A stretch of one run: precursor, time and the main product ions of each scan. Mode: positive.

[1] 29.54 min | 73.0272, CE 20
61.352	32
55.934	100
49.418	32
43.750	32

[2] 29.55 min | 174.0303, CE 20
156.169	100
122.960	57
82.098	15
76.996	15

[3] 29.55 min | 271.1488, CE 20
260.774	17
227.967	44
179.201	17
170.059	19
165.100	17
152.929	78
135.889	17
131.982	100
68.044	17

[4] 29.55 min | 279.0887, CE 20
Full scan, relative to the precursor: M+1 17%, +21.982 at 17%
271.012	30
256.973	8
242.100	8
208.222	8
202.996	37
202.049	37
199.933	8
183.032	39
177.987	25
176.981	29
174.930	40
160.988	50
160.961	92
142.952	23
135.944	100
130.978	44
122.029	39
114.979	45
100.929	29
81.039	8
70.955	50
55.933	39

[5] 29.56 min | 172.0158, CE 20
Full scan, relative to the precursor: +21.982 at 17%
156.181	21
132.332	21
126.429	21
75.212	21
74.593	21
71.223	21
69.057	100
60.762	21
55.937	93
50.884	21
40.420	21

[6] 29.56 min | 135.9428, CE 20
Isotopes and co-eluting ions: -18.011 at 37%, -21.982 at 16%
134.310	30
104.256	30
96.397	30
71.236	30
55.933	100
50.467	30

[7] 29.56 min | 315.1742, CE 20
284.130	15
264.751	15
258.265	15
247.229	15
237.132	15
227.944	90
217.815	15
209.935	100
201.070	15
196.946	37
177.915	59
166.915	98
142.967	56
132.903	66
109.005	15
67.000	15
57.083	15

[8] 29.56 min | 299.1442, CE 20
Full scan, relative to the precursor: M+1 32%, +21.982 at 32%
287.843	12
253.310	12
230.900	12
230.041	12
202.132	12
187.933	38
159.081	12
120.951	47
56.065	12
45.036	100
41.039	68

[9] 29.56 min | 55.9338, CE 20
55.935	100
46.804	12
40.406	12

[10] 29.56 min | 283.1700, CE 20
200.044	52
196.093	16
177.160	69
175.936	16
174.458	16
172.467	16
152.677	16
128.684	16
121.067	24
113.221	16
107.916	16
102.131	16
100.940	81
93.516	16
69.070	81
57.070	50
57.060	90
55.052	83
55.017	74
47.231	16
45.035	100
41.038	90

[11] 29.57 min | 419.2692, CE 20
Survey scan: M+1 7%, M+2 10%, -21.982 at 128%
419.267	100
413.903	9
354.134	9
351.233	9
342.236	33
337.400	17
312.293	37
304.367	9
279.088	28
267.723	9
191.905	9
172.088	9
144.932	9
93.971	9
87.000	9
66.900	9
42.963	9

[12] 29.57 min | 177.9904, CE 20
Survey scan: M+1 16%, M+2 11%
167.968	20
162.975	20
153.159	20
140.815	20
137.045	100
87.114	20
73.978	20
42.013	20

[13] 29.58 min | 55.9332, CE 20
55.933	100

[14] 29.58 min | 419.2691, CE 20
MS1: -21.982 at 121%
419.273	100
399.416	12
358.243	12
344.386	12
338.881	49
289.927	12
288.265	12
241.143	12
208.767	12
204.261	12
172.922	25
130.836	12
96.114	12
94.051	12

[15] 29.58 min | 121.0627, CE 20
102.661	100
101.044	100
99.797	100
98.249	100
94.345	100
79.785	100
75.424	100
69.823	100
62.332	100
60.245	100
45.085	100

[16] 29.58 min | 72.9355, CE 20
72.936	100
69.348	26
55.689	26
43.261	26

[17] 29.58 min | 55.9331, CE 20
55.933	100
43.119	21

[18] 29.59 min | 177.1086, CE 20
122.948	30
103.077	30
72.901	30
43.016	100

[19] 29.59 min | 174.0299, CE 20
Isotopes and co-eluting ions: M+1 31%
143.181	100
139.073	100
102.109	100
73.946	100

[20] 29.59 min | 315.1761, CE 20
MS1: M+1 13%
255.924	24
214.996	24
212.171	24
210.120	24
207.798	24
167.797	24
100.866	24
61.039	100
53.036	70
49.032	24

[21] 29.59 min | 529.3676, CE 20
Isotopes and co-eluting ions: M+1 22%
519.354	24
468.756	21
431.464	21
419.669	21
416.276	21
403.231	100
391.711	86
368.115	21
354.043	21
353.121	21
321.334	21
297.192	21
291.229	76
289.975	21
269.921	21
111.061	21
97.105	21
87.917	24
68.972	21
59.070	21
58.993	21
50.057	21
45.033	95

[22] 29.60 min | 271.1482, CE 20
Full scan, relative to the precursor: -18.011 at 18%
254.246	69
250.268	17
196.840	17
175.146	54
153.897	17
115.962	70
112.897	100
100.102	17

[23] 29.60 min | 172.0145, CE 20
160.671	100
140.262	100
111.581	100
110.723	100
91.150	100
76.949	100
72.269	100
69.467	100
59.583	100
53.628	100
43.792	100
40.059	100

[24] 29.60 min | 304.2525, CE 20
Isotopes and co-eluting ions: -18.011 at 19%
262.136	16
207.071	100
202.839	16
184.949	46
172.861	74
77.890	16
74.988	16
63.923	16

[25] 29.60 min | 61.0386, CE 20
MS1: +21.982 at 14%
52.624	14
50.544	13
43.986	100

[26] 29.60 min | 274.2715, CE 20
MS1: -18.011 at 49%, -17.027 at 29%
274.270	100
255.241	23
209.833	9
128.144	9
53.037	95

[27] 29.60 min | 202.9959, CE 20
193.013	13
183.146	13
180.193	13
119.049	100
59.048	57
56.962	53
56.942	68
43.012	84

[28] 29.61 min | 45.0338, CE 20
41.491	100
40.995	100

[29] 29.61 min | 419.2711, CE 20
350.385	100
345.276	100
320.810	100
276.162	100
264.958	100
245.255	100
239.831	100
217.108	100
192.101	100
156.014	100
132.108	100
87.902	100
76.080	100
64.976	100
53.978	100

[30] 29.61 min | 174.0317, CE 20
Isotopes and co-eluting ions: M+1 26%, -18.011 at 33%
164.132	100
157.450	100
154.914	100
154.860	100
150.556	100
104.666	100
58.771	100
58.156	100
56.185	100

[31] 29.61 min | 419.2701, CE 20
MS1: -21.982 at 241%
419.272	63
381.718	17
369.881	17
359.899	17
326.676	17
319.989	17
310.895	17
225.279	17
214.043	100
193.205	81
147.988	61
116.981	17
95.010	17
78.901	17
71.084	94

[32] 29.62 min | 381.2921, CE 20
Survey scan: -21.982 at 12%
277.271	17
275.833	63
269.702	17
250.875	17
213.271	17
200.914	100
163.810	17
158.127	17
50.953	17
46.966	17

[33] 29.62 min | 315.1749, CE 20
261.160	100
174.544	100
137.698	100
134.613	100
131.151	100
112.207	100
104.165	100
85.781	100
53.341	100

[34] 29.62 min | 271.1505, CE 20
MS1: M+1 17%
254.246	100
235.745	24
222.870	24
170.179	24
123.911	24
105.074	63
75.107	24
55.934	95

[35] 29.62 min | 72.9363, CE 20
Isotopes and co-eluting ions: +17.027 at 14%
55.933	100
41.493	27

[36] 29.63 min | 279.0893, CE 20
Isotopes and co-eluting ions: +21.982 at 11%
279.087	51
217.149	10
205.021	46
202.997	22
192.154	10
177.991	100
163.859	10
160.847	10
136.944	41
135.944	51
130.977	41
118.944	45
117.935	56
116.890	10
115.937	29
113.975	47
100.931	45
56.942	76
55.933	52
43.016	44

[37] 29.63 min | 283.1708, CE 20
220.383	5
181.013	25
140.048	19
129.631	5
117.935	24
113.328	5
112.355	5
93.067	32
82.712	5
78.593	5
73.027	6
71.086	18
69.072	38
59.544	5
57.076	46
57.064	8
56.887	5
53.276	5
45.033	100
42.266	5

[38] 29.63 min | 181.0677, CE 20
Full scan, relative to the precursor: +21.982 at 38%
166.866	22
163.058	100
162.061	22
161.106	22
96.106	22
77.987	22
75.993	22

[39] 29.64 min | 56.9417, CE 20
43.812	100

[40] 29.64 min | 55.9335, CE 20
50.308	100
49.270	100

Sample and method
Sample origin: Homo sapiens
Mass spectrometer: Bruker TIMS tof MS
Study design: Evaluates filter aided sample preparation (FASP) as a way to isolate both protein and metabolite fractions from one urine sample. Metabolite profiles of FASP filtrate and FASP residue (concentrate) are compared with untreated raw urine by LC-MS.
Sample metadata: material: urine; extract: untreated raw urine; chromatography: Reversed phase; Bruker Intensity Solo 1.8 C18-2 (2.1 × 100 mm 1.8 μm 90 Å); sample source: Urine; factor: Metabolite peak Area
Project: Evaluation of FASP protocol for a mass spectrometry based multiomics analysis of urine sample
